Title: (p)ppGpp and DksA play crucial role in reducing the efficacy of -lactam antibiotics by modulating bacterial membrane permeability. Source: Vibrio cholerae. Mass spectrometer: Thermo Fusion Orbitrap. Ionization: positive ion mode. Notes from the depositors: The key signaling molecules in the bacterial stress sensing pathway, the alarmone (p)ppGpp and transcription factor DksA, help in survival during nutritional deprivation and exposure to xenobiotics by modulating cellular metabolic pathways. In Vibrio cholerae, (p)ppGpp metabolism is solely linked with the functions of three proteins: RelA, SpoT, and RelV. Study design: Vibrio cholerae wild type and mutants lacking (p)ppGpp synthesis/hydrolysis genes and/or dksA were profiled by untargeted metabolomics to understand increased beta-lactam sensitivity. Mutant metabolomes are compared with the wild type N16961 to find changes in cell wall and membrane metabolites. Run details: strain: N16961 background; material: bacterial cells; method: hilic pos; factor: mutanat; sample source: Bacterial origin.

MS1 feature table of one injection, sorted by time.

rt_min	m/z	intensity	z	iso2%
6.56	317.2184	8.8e3	-	-
6.56	382.8500	8.6e3	-	-
6.56	682.6697	8.3e3	-	-
6.56	227.2230	7.6e3	-	-
6.56	116.0819	7.5e3	-	-
6.56	474.8348	7.2e3	-	-
6.56	289.2374	6.8e3	-	-
6.56	230.9432	6.8e3	-	-
6.56	370.8410	6.6e3	-	-
6.56	274.0687	6.5e3	-	-
6.56	592.8412	6.1e3	-	-
6.56	684.2030	6.1e3	-	-
6.56	366.8761	5.7e3	-	-
6.56	578.8039	5.5e3	-	-
6.56	418.9132	5.4e3	-	-
6.58	430.7876	6.0e4	-	-
6.58	446.7616	5.9e4	-	-
6.58	176.8941	4.9e4	-	-
6.58	566.7206	2.9e4	-	-
6.58	582.6946	2.5e4	-	-
6.58	400.9413	1.8e4	-	-
6.58	296.8530	1.8e4	-	-
6.58	246.1813	1.6e4	-	-
6.58	702.6533	1.4e4	-	-
6.58	432.7857	1.3e4	-	-
6.58	254.1612	1.3e4	-	-
6.58	410.8037	1.2e4	-	-
6.58	276.2534	1.1e4	-	-
6.58	274.1874	1.1e4	-	-
6.58	264.2533	9.7e3	-	-
6.58	442.8711	9.2e3	-	-
6.58	160.9202	9.0e3	-	-
6.58	718.6273	8.9e3	-	-
6.58	604.6766	8.4e3	-	-
6.58	552.8479	8.4e3	-	-
6.58	320.2878	8.4e3	-	-
6.58	115.0754	7.9e3	-	-
6.58	290.2690	7.8e3	-	-
6.58	640.6532	7.0e3	-	-
6.58	688.7809	7.0e3	-	-
6.58	112.0587	6.9e3	-	-
6.58	672.8068	6.2e3	-	-
6.58	133.0860	6.2e3	-	-
6.58	126.0663	6.1e3	-	-
6.58	272.8641	6.1e3	-	-
6.58	784.6561	6.0e3	-	-
6.58	124.0244	5.5e3	-	-
6.61	468.7436	2.1e4	-	-
6.61	448.7596	1.8e4	-	-
6.61	164.1282	1.5e4	-	-
6.61	550.7465	1.3e4	-	-
6.61	568.7187	1.1e4	-	-
6.61	452.7696	1.1e4	-	-
6.61	175.1329	1.0e4	-	-
6.61	542.6763	1.0e4	-	-
6.61	232.9015	9.5e3	-	-
6.61	109.0761	8.9e3	-	-
6.61	361.1830	8.6e3	-	-
6.61	116.0166	8.6e3	-	-
6.61	520.6942	7.1e3	-	-
6.61	536.8742	6.7e3	-	-
6.61	216.9065	6.6e3	-	-
6.61	388.3422	5.5e3	-	-
6.64	186.1601	2.7e4	-	-
6.64	304.1616	2.5e4	-	-
6.64	454.8711	1.7e4	-	-
6.64	85.1013	1.7e4	-	-
6.64	242.0424	1.1e4	-	-
6.64	438.8972	1.1e4	-	-
6.64	194.0326	1.1e4	-	-
6.64	298.0090	1.0e4	-	-
6.64	178.0355	1.0e4	-	-
6.64	137.1325	9.6e3	-	-
6.64	215.1254	9.3e3	-	-
6.64	146.0812	8.0e3	-	-
6.64	486.7156	6.7e3	-	-
6.64	504.7204	6.6e3	-	-
6.64	134.0635	6.4e3	-	-
6.64	590.8041	6.1e3	-	-
6.64	574.8302	5.8e3	-	-
6.64	284.2949	5.6e3	-	-
6.67	289.2738	2.1e4	-	-
6.67	142.9481	1.7e4	-	-
6.67	276.1554	1.4e4	-	-
6.67	445.1202	1.1e4	-	-
6.67	71.0857	1.1e4	-	-
6.67	470.7417	6.9e3	-	-
6.67	126.0550	6.8e3	-	-
6.67	334.3034	6.2e3	-	-
6.67	327.0082	5.7e3	-	-
6.67	112.1122	5.6e3	-	-
6.70	88.0758	5.3e4	-	-
6.70	168.1495	5.0e4	1	-
6.70	487.1658	3.8e4	-	-
6.70	527.1584	3.8e4	-	-
6.70	679.0651	3.6e4	-	-
6.70	325.1130	3.5e4	-	-
6.70	505.1762	2.2e4	-	-
6.70	663.0911	1.9e4	-	-
6.70	72.0809	1.7e4	-	-
6.70	617.0648	1.4e4	-	-
6.70	129.1387	1.4e4	-	-
6.70	132.1150	9.9e3	-	-
6.70	217.1071	8.9e3	-	-
6.70	241.0311	8.7e3	-	-
6.70	537.1656	7.8e3	-	-
6.70	544.6737	6.9e3	-	-
6.70	115.0867	6.6e3	-	-
6.73	418.2297	4.3e4	-	-
6.73	384.7613	2.3e4	-	-
6.73	371.3157	1.8e4	-	-
6.73	198.8760	1.7e4	-	-
6.73	304.2483	1.7e4	-	-
6.73	386.7589	1.5e4	-	-
6.73	161.1285	1.5e4	-	-
6.73	484.7175	1.5e4	-	-
6.73	334.8088	8.6e3	-	-
6.73	199.2057	8.3e3	-	-
6.73	144.1020	8.2e3	-	-
6.73	89.0598	8.0e3	-	-
6.73	292.2200	7.2e3	-	-
6.73	558.6500	6.3e3	-	-
6.73	123.0918	6.1e3	-	-
6.73	307.1905	5.7e3	-	-
6.76	117.1023	1.1e5	-	-
6.76	347.1926	7.5e4	-	-
6.76	100.0758	6.0e4	-	-
6.76	215.2230	5.4e4	-	-
6.76	419.3157	5.3e4	-	-
6.76	464.1431	2.6e4	-	-
6.76	406.7434	2.4e4	-	-
6.76	210.1700	2.3e4	-	-
6.76	385.1484	1.6e4	-	-
6.76	408.7409	1.5e4	-	-
6.76	370.7849	1.5e4	-	-
6.76	141.1638	1.2e4	-	-
6.76	316.8368	1.1e4	-	-
6.76	145.1085	1.1e4	-	-
6.76	122.0714	9.3e3	-	-
6.76	309.1082	9.1e3	-	-
6.76	496.6498	6.3e3	-	-
6.76	227.1754	5.7e3	-	-
6.76	122.0893	5.5e3	-	-
6.79	196.8779	9.1e4	-	-
6.79	117.0911	6.7e4	1	-
6.79	103.0755	5.8e4	-	-
6.79	279.1591	5.2e4	1	-
6.79	332.8108	2.7e4	-	-
6.79	368.7875	2.3e4	-	-
6.79	422.7172	1.8e4	-	-
6.79	306.7872	1.4e4	-	-
6.79	390.7694	1.2e4	-	-
6.79	139.0503	1.0e4	-	-
6.79	205.0860	8.9e3	-	-
6.79	158.0964	8.6e3	-	-
6.79	99.1170	6.7e3	-	-
6.79	392.7669	6.5e3	-	-
6.79	370.7667	6.3e3	-	-
6.79	98.9755	6.1e3	-	-
6.79	221.1384	6.0e3	-	-
6.79	137.0652	5.7e3	-	-
6.79	257.2475	5.6e3	-	-
6.82	163.1329	4.9e4	-	-
6.82	270.8105	2.7e4	-	-
6.82	297.2398	1.4e4	-	-
6.82	424.7149	1.3e4	-	-
6.82	96.9219	1.2e4	-	-
6.82	136.1050	8.9e3	-	-
6.82	352.8135	8.6e3	-	-
6.82	252.1707	7.9e3	-	-
6.82	199.1917	7.8e3	-	-
6.82	213.2073	7.3e3	-	-
6.82	269.2111	6.9e3	-	-
6.82	112.0758	6.7e3	-	-
6.82	111.1169	6.4e3	-	-
6.82	275.8475	6.2e3	-	-
6.82	282.2793	5.9e3	-	-
6.82	142.0863	5.6e3	-	-
6.85	275.0462	6.4e4	-	-
6.85	313.0022	2.5e4	-	-
6.85	149.0234	2.5e4	-	-
6.85	233.1496	2.4e4	-	-
6.85	180.9039	2.3e4	-	-
6.85	192.0689	1.8e4	-	-
6.85	259.0723	1.7e4	-	-
6.85	247.2268	1.6e4	-	-
6.85	199.1693	1.6e4	-	-
6.85	190.0532	1.4e4	-	-
6.85	402.2712	1.3e4	-	-
6.85	297.0282	1.3e4	-	-
6.85	410.9791	1.2e4	-	-
6.85	272.8079	1.2e4	-	-
6.85	107.0704	1.1e4	-	-
6.85	350.9581	1.1e4	-	-
6.85	139.1482	1.0e4	-	-
6.85	420.6730	9.5e3	-	-
6.85	482.6732	9.0e3	-	-
6.85	328.7691	8.5e3	-	-
6.85	465.1434	7.8e3	-	-
6.85	180.1594	7.6e3	-	-
